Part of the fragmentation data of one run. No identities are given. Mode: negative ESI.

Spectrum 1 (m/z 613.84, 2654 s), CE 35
596.84 230
590.79 594
590.03 335
578.01 252
576.41 457
575.80 999
571.70 247
571.06 588
569.87 317
567.99 560
567.05 862
562.75 293
555.17 847
553.57 545
548.03 335
546.05 192
534.01 282
530.12 443
495.85 411
488.05 207
464.48 483
412.05 208

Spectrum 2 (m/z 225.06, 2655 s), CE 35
209.10 152
207.10 999
184.95 13

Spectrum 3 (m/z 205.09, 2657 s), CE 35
189.14 14
187.11 999
160.94 25

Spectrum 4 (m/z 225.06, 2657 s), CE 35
208.96 165
207.14 999
184.89 13
180.93 13
178.76 25
163.23 18

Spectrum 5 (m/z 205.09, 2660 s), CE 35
189.03 19
187.06 999
171.06 10

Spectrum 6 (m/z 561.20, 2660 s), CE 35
560.84 308
556.91 125
552.02 999
546.21 217
544.11 536
543.02 757
541.87 337
537.74 622
527.43 95
525.96 184
525.03 837
524.20 272
517.48 475
514.96 351
502.27 315
500.92 489
498.04 217
471.99 369
465.53 380

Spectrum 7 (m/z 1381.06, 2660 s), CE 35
1363.01 999

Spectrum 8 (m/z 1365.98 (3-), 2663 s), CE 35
1999.99 21
1997.26 11
1993.92 52
1953.35 37
1950.18 484
1948.73 999
1793.49 16
1264.67 26
1206.05 32

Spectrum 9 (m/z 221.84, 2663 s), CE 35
221.92 146
205.10 151
203.85 999
201.17 36
184.72 45
179.91 31
178.05 41
177.12 372
165.21 78
94.75 30

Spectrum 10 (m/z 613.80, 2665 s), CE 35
604.16 423
596.79 496
595.75 999
588.88 144
581.40 89
578.06 232
576.44 85
570.14 75
569.19 164
567.84 990
566.99 398
556.25 167
550.53 109
543.21 74
540.01 120
533.71 104
532.11 63
525.17 123
518.10 137
505.35 137
470.68 159
329.53 148

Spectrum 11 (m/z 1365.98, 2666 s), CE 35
1366.07 646
1322.94 999
1106.40 691

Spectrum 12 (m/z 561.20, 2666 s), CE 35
543.29 999
534.09 90
529.36 87
526.26 39
516.64 175
515.82 97
514.87 273
504.59 253
501.07 63
494.05 103
487.06 97
455.01 228
451.14 54
431.25 122
334.97 78
313.01 51
306.16 83
259.17 47

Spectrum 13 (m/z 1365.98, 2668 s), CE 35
1106.19 999

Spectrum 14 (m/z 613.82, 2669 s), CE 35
604.87 827
596.09 999
594.94 864
586.48 108
584.34 118
577.01 115
567.80 810
567.10 199
529.99 171
525.03 127
517.12 114
477.36 151
382.81 111

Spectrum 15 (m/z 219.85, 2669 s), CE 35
220.03 11
205.22 20
202.88 20
202.02 367
201.10 999
177.03 11
176.00 60
174.91 114
172.91 98
159.07 22

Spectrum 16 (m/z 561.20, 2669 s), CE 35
560.88 61
552.76 44
551.92 179
544.13 216
543.01 999
530.76 302
525.12 107
522.43 90
517.93 144
517.25 63
516.59 40
515.04 980
500.62 114
498.95 71
487.23 50
471.13 65
459.80 144
424.96 71
421.25 86
287.16 76
216.79 57
190.22 65

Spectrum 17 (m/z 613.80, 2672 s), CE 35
596.04 999
595.38 205
594.17 129
590.02 261
585.49 139
583.84 427
576.21 339
572.05 72
570.13 136
568.97 184
568.01 735
563.21 123
557.73 265
554.33 190
551.82 101
545.09 84
542.32 337
528.48 110
525.81 129
479.25 70
454.53 142
205.44 93

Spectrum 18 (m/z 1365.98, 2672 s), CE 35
1239.39 438
1053.07 999

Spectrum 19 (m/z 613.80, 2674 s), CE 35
614.12 516
604.90 99
595.42 999
576.28 63
575.35 123
571.76 141
570.28 412
566.81 59
558.02 339
549.86 103
546.05 183
526.05 336
523.27 211
522.10 81
517.08 65
501.71 260
457.19 115
417.13 77
402.97 49
391.29 113
387.39 189
371.07 97

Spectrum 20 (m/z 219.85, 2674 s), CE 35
220.01 13
203.05 73
201.99 275
201.11 999
191.31 23
183.94 24
176.11 33
174.96 245
172.88 106
158.08 22

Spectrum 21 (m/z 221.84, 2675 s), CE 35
221.74 28
203.79 999
203.13 357
180.06 26
177.82 39
177.08 121
160.46 24
146.00 30
118.64 21

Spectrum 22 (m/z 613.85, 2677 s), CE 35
604.13 396
596.07 591
593.83 111
590.54 333
585.40 89
583.24 162
578.91 203
569.52 184
567.80 999
555.75 78
551.59 97
546.11 158
541.88 266
526.21 110
523.73 108
507.05 95
488.11 79
485.59 92
441.02 79
425.33 98
410.30 91
380.90 79

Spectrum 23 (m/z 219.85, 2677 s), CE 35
220.01 23
204.97 33
203.03 36
202.02 375
201.07 999
190.21 15
185.26 18
177.95 13
175.07 129
172.73 66
161.00 31
145.03 12

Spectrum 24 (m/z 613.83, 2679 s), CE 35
604.84 166
596.77 208
595.78 258
595.11 999
594.48 611
591.92 172
582.73 109
580.79 225
577.66 196
572.29 115
570.54 216
569.01 105
567.74 314
567.01 619
564.71 559
555.46 151
550.14 528
531.99 108
516.98 187
493.90 115
423.25 186
405.32 185

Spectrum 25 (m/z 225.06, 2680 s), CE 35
209.07 71
207.04 999

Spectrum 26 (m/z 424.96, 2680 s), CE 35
407.26 952
379.26 999
357.12 473
333.55 240
303.27 403

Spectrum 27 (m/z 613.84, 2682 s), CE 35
598.61 112
595.91 695
595.29 427
594.22 476
593.36 428
591.35 839
583.28 236
582.26 195
570.50 410
568.89 194
568.08 999
557.02 181
553.19 122
551.39 211
545.97 766
542.59 217
529.29 185
526.28 242
471.29 326
467.14 339
357.92 141
341.41 163

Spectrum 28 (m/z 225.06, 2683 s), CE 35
209.04 119
207.03 999
204.85 10
181.01 13

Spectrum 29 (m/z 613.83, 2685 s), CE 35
603.41 260
599.13 74
598.49 121
596.31 311
595.20 999
590.48 295
582.12 171
581.34 398
572.30 92
568.00 560
564.88 88
555.35 210
553.34 386
552.44 255
533.30 106
525.91 372
524.27 236
477.82 121
452.44 161

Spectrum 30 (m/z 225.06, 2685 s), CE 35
209.04 97
207.09 999
181.14 32

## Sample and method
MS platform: LTQ-FT (Thermo Fisher Scientific)
Run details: blank or medium control
Title: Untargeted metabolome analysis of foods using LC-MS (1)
